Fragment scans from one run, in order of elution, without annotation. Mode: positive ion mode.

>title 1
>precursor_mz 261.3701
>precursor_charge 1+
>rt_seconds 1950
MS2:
243.1707; 100 | 225.0873; 46 |
215.1315; 41 | 165.0829; 26 |
173.1171; 18 | 147.1171; 12 |
131.0857; 10 | 185.1485; 8 |
233.1781; 5 | 201.2402; 4

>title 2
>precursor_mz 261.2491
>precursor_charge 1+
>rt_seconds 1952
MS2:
215.1655; 100 | 243.1289; 53 |
225.1482; 52 | 214.8748; 47 |
123.1484; 30 | 189.1797; 29 |
165.1483; 27 | 203.1352; 22 |
175.2111; 19 | 201.2132; 17 |
242.1797; 14 | 153.1474; 11 |
197.1766; 5

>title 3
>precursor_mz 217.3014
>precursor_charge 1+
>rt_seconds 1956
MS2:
81.1020; 100 | 133.0845; 48 |
189.2407; 41

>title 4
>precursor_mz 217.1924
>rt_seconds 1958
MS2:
193.0809; 100 | 189.1630; 76 |
135.0856; 47 | 175.0400; 37 |
202.1765; 7

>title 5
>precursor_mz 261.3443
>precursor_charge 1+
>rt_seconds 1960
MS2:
201.1880; 100 | 243.1712; 78 |
215.1209; 42 | 173.1698; 40 |
203.1171; 35 | 219.2115; 16 |
153.1479; 11 | 233.1478; 9 |
199.1781; 5 | 192.8981; 3

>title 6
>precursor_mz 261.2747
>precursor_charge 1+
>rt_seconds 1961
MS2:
243.1602; 100 | 215.2285; 90 |
219.1483; 26 | 160.0849; 16 |
145.0856; 16 | 169.0856; 14 |
159.1452; 5

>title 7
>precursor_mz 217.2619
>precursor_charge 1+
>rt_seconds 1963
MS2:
176.9601; 100 | 183.2099; 65 |
81.1761; 54 | 91.1035; 5

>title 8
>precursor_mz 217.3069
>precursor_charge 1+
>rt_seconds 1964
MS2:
199.2106; 100 | 135.0236; 57 |
105.1787; 31 | 194.1474; 18

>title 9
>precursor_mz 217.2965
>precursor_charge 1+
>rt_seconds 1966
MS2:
176.8983; 100 | 198.9921; 34 |
81.2114; 15 | 176.0515; 12 |
91.1735; 4

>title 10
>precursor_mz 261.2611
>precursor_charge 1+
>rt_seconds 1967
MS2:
243.1617; 100 | 215.1889; 39 |
217.0544; 17 | 220.1166; 17 |
197.1794; 11 | 199.2105; 11 |
201.1637; 9 | 153.0844; 5 |
225.2421; 3

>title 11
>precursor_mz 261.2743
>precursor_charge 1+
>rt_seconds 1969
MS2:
203.1483; 100 | 200.8670; 64 |
155.1167; 34 | 243.1810; 34 |
233.1724; 25 | 157.0230; 19 |
215.2423; 9 | 175.1789; 8 |
173.1771; 5 | 217.2699; 4

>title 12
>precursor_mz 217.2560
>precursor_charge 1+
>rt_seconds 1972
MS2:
176.9296; 100 | 81.2097; 37

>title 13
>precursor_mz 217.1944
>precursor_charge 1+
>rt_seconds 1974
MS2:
176.0547; 100 | 134.0226; 78 |
193.0544; 74

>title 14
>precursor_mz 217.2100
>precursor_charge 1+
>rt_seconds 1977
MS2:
174.9915; 100 | 81.1485; 83

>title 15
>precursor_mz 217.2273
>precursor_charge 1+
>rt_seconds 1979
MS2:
175.0301; 100 | 205.7108; 68 |
203.3044; 27 | 159.3670; 25 |
81.1108; 3

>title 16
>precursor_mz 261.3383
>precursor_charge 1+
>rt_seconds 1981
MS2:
243.1711; 100 | 215.1939; 84 |
233.1169; 39 | 201.2054; 24 |
187.2105; 20 | 203.0858; 18 |
173.0610; 15 | 112.1483; 14 |
220.9295; 14 | 197.1793; 14 |
135.0856; 12 | 175.9915; 10 |
243.2990; 7 | 165.1781; 4 |
217.2083; 3

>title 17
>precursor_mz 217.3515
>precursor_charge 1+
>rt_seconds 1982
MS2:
172.1484; 100 | 199.2418; 65 |
108.2735; 44 | 157.1476; 40 |
81.1478; 38 | 147.3351; 27

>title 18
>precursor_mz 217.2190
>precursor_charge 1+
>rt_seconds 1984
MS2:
188.2733; 100 | 81.1789; 42 |
175.1169; 41 | 176.0557; 40 |
174.0518; 20

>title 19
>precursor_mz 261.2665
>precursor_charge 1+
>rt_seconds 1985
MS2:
215.1834; 100 | 243.1855; 93 |
201.0958; 80 | 217.1794; 51 |
233.2422; 23 | 202.8990; 23 |
123.9914; 21 | 225.2079; 13 |
108.0810; 3

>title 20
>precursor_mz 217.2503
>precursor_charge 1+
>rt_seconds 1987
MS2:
175.0856; 100 | 175.9607; 66 |
201.1170; 45 | 198.1422; 42 |
199.0538; 16 | 81.0834; 8

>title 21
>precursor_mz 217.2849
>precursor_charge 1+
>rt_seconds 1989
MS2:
143.0855; 100 | 189.0844; 60 |
157.1086; 59 | 208.0545; 55 |
81.0599; 15 | 175.9604; 11

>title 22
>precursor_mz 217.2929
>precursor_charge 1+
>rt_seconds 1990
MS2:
95.1962; 100 | 170.3048; 52 |
175.0862; 43 | 176.0262; 37 |
81.2049; 31

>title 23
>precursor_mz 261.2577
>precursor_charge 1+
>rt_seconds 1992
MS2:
243.1825; 100 | 215.1374; 37 |
197.1796; 11 | 174.0546; 10

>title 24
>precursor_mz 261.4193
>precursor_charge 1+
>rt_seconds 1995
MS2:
243.1945; 100 | 215.1595; 87 |
199.7738; 54 | 219.1169; 33 |
173.0857; 24 | 190.2101; 9 |
201.1168; 7 | 185.1768; 4

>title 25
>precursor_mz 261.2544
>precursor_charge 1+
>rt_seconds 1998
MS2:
243.1747; 100 | 225.1639; 54 |
199.1558; 43 | 215.2309; 39 |
193.0847; 14 | 218.2418; 5 |
173.1771; 5 | 187.1787; 4

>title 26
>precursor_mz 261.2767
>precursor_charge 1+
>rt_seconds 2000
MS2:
243.1868; 100 | 225.1857; 36 |
233.1794; 22 | 153.0544; 20 |
201.1064; 12 | 203.2094; 8

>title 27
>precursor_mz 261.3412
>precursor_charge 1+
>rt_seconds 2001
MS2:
243.1781; 100 | 197.0899; 80 |
215.1582; 53 | 173.0854; 32 |
238.0237; 28 | 135.0858; 22 |
153.1173; 15 | 233.2097; 15 |
162.2101; 11

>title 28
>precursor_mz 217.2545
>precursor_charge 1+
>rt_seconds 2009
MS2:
93.5547; 100 | 184.2092; 11

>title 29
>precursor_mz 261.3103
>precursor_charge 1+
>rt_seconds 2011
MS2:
215.1340; 100 | 243.2165; 82 |
155.0853; 36 | 244.1171; 36 |
219.0234; 28 | 192.2415; 18 |
199.1171; 16 | 197.1795; 14 |
173.2045; 3

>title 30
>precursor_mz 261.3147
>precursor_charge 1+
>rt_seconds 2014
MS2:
243.1829; 100 | 214.2733; 74 |
215.2415; 23 | 233.0844; 11 |
181.0841; 6 | 225.1774; 6 |
165.1461; 3

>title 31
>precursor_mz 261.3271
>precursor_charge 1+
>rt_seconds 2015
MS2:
243.1749; 100 | 196.9606; 38 |
215.1790; 37 | 233.1079; 30 |
176.1489; 20 | 199.0541; 16 |
233.2717; 6 | 225.1416; 2 |
242.2045; 2

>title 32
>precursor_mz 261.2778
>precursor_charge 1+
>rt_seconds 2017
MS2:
215.1379; 100 | 243.1518; 94 |
201.2309; 51 | 242.2110; 34 |
163.2063; 30 | 180.1480; 28 |
224.2734; 24 | 197.1792; 21 |
219.2094; 12

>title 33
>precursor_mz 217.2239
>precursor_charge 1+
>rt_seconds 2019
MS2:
81.3046; 100 | 176.1474; 28 |
175.1154; 15 | 160.0841; 12

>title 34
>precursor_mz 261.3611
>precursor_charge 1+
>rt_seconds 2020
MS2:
243.1618; 100 | 225.1482; 55 |
215.1974; 53 | 201.1134; 42 |
171.1484; 35 | 187.2421; 31 |
233.2109; 19 | 202.9956; 19 |
199.2422; 16 | 175.9608; 14 |
217.1168; 5

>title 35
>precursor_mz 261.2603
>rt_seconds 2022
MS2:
201.1237; 100 | 215.1708; 93 |
243.2833; 75 | 173.1085; 53 |
233.1484; 35 | 192.9913; 24 |
159.1484; 20 | 225.2774; 11 |
242.9872; 10 | 203.1453; 8 |
197.0527; 4

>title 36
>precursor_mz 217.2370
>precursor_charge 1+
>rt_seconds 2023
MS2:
198.0546; 100 | 157.1796; 84 |
174.9924; 22 | 133.9784; 3

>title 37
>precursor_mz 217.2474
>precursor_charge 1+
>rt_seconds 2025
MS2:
175.1365; 100 | 176.0552; 41 |
195.5068; 24 | 91.2917; 4

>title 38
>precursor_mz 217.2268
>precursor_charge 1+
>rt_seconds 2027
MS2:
199.3360; 100 | 188.1780; 16

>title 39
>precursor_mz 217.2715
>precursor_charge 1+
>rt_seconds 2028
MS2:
159.0858; 100 | 198.1788; 47 |
121.1455; 31 | 201.1742; 10

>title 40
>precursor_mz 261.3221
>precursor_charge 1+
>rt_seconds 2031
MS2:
243.1778; 100 | 201.2233; 69 |
215.2470; 63 | 240.1480; 50 |
173.1792; 29

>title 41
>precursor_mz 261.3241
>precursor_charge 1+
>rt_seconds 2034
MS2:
215.1915; 100 | 243.1849; 31 |
202.1484; 24 | 133.1166; 17 |
201.1478; 13 | 187.1472; 10 |
197.1484; 9 | 179.0539; 9 |
173.1790; 9 | 176.0222; 7 |
146.9575; 4

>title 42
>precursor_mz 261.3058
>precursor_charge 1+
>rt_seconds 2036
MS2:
243.2302; 100 | 173.1049; 78 |
215.1793; 60 | 201.1664; 26 |
162.0542; 22 | 165.1484; 20 |
232.2420; 14 | 197.1783; 13 |
214.2720; 12

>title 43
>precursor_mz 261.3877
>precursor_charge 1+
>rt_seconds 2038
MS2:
243.1706; 100 | 215.1128; 94 |
201.2133; 50 | 197.2139; 49 |
203.1936; 43 | 233.1802; 42 |
165.0859; 18 | 153.1788; 16 |
117.1482; 14 | 219.0857; 14 |
199.1478; 14 | 192.8979; 14 |
225.0856; 7 | 173.1167; 4 |
132.9890; 4

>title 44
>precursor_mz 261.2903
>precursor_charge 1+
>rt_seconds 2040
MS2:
243.1840; 100 | 203.0764; 64 |
215.1758; 35 | 175.1791; 25 |
242.2730; 23 | 201.1172; 15 |
199.1178; 14 | 192.1163; 11 |
135.0849; 10 | 233.2099; 3

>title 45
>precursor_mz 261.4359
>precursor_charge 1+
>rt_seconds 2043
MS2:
201.0543; 100 | 215.1209; 85 |
225.1168; 45 | 173.2104; 30 |
243.2411; 27

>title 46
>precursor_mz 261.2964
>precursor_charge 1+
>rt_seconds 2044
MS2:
243.2376; 100 | 215.0921; 41 |
165.2108; 41 | 220.0537; 22 |
197.1729; 5

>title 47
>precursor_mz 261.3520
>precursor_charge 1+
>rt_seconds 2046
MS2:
243.2465; 100 | 201.1169; 50 |
194.0230; 43 | 215.1986; 35 |
157.1791; 21 | 197.2104; 21 |
233.0546; 19 | 224.9612; 15 |
193.1471; 11 | 203.1156; 11 |
199.1797; 7 | 164.9594; 7 |
192.1768; 4 | 219.2084; 4

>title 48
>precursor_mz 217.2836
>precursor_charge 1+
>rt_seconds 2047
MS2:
81.0541; 100 | 148.9236; 11

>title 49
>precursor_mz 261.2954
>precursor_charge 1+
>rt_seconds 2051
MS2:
243.1616; 100 | 201.2448; 32 |
217.1478; 29 | 233.2734; 20 |
187.2270; 20 | 197.2099; 17 |
173.1790; 15 | 215.2720; 10 |
189.1144; 6 | 135.1146; 5

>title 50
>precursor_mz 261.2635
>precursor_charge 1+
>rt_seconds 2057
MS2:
215.1884; 100 | 135.0545; 48 |
243.1481; 42 | 143.1795; 25 |
173.2110; 12 | 175.0543; 9

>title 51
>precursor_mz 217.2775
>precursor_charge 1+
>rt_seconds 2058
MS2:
175.1793; 100 | 80.9944; 93 |
175.9142; 69 | 149.0854; 44 |
193.8349; 28

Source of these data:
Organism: Chlosyne lacinia
Preparation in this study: Freeze-dried samples extracted with MeOH:H2O 7:3 with hydrocortisone internal standard; C18 column, water/acetonitrile with 0.1% formic acid gradient; Bruker amaZon SL ion trap, positive mode.
Study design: Plant-insect interaction between Tithonia diversifolia and the butterfly Chlosyne lacinia was profiled by untargeted LC-MS/MS. Extracts of plant leaves and of insect feces, larvae, pupae, butterflies and eggs were compared to follow how plant metabolites are processed.
Method: positive mode, ion trap
Extract: methanol:water 7:3
Material: larvae
Data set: C.lacinia e T. diversifolia
Keywords: LC-MS, Chlosyne lacinia, Tithonia diversifolia
Accession: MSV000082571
